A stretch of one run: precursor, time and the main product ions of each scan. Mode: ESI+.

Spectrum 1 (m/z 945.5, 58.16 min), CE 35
# Ion m/z	Relative intensity
421.4	59
439.2	85
457.3	100
597.2	85
615.3	98
729.4	29
747.4	23
816.7	19
918.2	32
927.5	33

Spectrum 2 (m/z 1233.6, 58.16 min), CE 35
# Ion m/z	Relative intensity
597.7	11
644.7	11
973.3	100
1097.9	25
1204.3	21

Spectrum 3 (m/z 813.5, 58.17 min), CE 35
# Ion m/z	Relative intensity
403.5	5
421.4	11
439.4	52
457.3	90
474.7	5
579.3	11
596.8	13
597.5	22
615.4	100
633.1	33

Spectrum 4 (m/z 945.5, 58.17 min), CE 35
# Ion m/z	Relative intensity
403.3	33
439.7	60
440.5	90
457.6	38
458.3	88
553.5	40
597.3	89
598.4	38
616.1	100
748.4	45

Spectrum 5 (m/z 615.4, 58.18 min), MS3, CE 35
# Ion m/z	Relative intensity
325.3	12
333.3	12
421.5	28
439.6	61
455.6	17
499.2	17
517.5	13
567.3	18
579.2	14
597.3	100

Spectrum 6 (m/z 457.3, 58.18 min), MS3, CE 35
# Ion m/z	Relative intensity
206.7	43
233.4	21
259.3	12
273.3	16
283.2	10
303.3	18
341.4	12
393.3	30
421.4	35
439.3	100

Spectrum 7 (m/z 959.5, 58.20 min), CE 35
# Ion m/z	Relative intensity
456.7	23
599.1	25
632.1	49
633.1	26
715.3	50
839.6	27
892.2	100
899.8	65
919.0	62
936.9	31

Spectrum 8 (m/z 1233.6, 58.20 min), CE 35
# Ion m/z	Relative intensity
675.2	19
909.0	100
1094.8	79
1160.9	38

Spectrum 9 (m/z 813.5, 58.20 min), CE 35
# Ion m/z	Relative intensity
350.9	6
381.2	6
421.5	21
439.4	30
457.2	58
579.4	11
596.8	12
597.5	21
615.3	100
633.1	12

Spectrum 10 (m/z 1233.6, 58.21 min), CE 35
# Ion m/z	Relative intensity
409.5	41
464.8	43
467.3	24
568.3	100
633.0	53
693.4	11
851.7	28
929.9	37
949.5	73
1206.6	13

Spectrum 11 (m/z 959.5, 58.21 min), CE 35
# Ion m/z	Relative intensity
529.3	14
656.2	11
713.4	14
841.1	6
890.8	76
900.8	48
901.9	7
925.1	9
929.1	100

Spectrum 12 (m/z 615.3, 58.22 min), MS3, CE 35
# Ion m/z	Relative intensity
189.1	55
229.2	41
263.3	41
267.3	49
275.2	39
333.0	44
365.5	61
439.2	60
539.5	66
597.6	100

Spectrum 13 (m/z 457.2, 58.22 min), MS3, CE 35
# Ion m/z	Relative intensity
191.1	12
207.2	5
229.2	5
305.5	9
323.7	12
329.1	9
411.3	40
421.4	14
427.1	7
439.5	100

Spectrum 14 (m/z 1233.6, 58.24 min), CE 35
# Ion m/z	Relative intensity
841.3	31
1209.3	100

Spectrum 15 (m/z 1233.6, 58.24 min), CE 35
# Ion m/z	Relative intensity
401.3	31
409.6	20
417.1	34
438.7	100
459.5	36
514.3	26
579.0	60
1207.2	13

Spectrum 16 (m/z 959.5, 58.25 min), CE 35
# Ion m/z	Relative intensity
320.1	21
395.3	17
437.3	29
473.6	45
494.1	42
701.1	37
759.2	100
764.7	91
770.8	88
901.5	36

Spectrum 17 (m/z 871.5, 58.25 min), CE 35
# Ion m/z	Relative intensity
321.3	9
419.2	12
437.2	30
479.3	28
497.3	100
515.4	60
595.4	29
655.2	31
673.4	10
827.8	9

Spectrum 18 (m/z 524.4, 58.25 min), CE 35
# Ion m/z	Relative intensity
184.1	14
506.4	100

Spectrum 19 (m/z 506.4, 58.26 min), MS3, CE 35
# Ion m/z	Relative intensity
137.0	8
311.6	7
447.3	100
488.1	5

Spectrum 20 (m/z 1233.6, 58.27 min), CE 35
# Ion m/z	Relative intensity
757.5	66
817.2	100

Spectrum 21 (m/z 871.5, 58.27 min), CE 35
# Ion m/z	Relative intensity
437.4	22
455.0	11
467.4	19
479.3	49
497.2	100
515.2	37
595.6	16
655.4	35
673.0	15
673.6	16

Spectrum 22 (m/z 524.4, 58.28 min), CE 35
# Ion m/z	Relative intensity
184.0	19
430.8	5
506.5	100
516.6	3

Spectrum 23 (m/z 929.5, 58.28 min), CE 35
# Ion m/z	Relative intensity
377.6	8
545.8	100
644.3	31

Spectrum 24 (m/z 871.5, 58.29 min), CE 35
# Ion m/z	Relative intensity
437.2	36
479.4	58
480.6	43
497.4	77
498.3	100
516.4	84
596.4	31
656.4	53
674.4	30
836.2	48

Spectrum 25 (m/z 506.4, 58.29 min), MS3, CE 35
# Ion m/z	Relative intensity
162.8	20
166.1	6
197.2	17
292.0	8
311.3	31
446.9	19
447.5	100

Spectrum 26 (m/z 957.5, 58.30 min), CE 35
# Ion m/z	Relative intensity
344.0	100
421.5	19
455.7	87
472.2	28
493.4	28
597.5	51
612.5	64
613.5	78
759.9	31
948.3	35

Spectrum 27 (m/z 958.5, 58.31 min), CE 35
# Ion m/z	Relative intensity
530.8	95
664.1	47
707.8	67
891.1	41
899.7	97
921.7	49
924.1	100
925.3	66
940.5	55
944.2	20

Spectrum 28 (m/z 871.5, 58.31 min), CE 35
# Ion m/z	Relative intensity
419.2	21
455.6	12
467.3	17
479.5	50
497.2	100
515.3	84
595.4	24
613.2	12
655.1	59
673.2	20

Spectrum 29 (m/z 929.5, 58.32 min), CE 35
# Ion m/z	Relative intensity
766.9	27
806.6	18
814.7	20
836.1	14
849.6	19
884.8	15
890.5	46
907.3	17
912.3	100

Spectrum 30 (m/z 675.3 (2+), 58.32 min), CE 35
# Ion m/z	Relative intensity
268.7	100
496.3	73
603.3	69
629.0	65
637.2	91
643.4	100
646.7	71
657.3	88
666.0	78
821.3	89

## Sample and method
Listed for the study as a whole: food metagenome, blank sample
Acquired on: LTQ-FT (Thermo Fisher Scientific)
This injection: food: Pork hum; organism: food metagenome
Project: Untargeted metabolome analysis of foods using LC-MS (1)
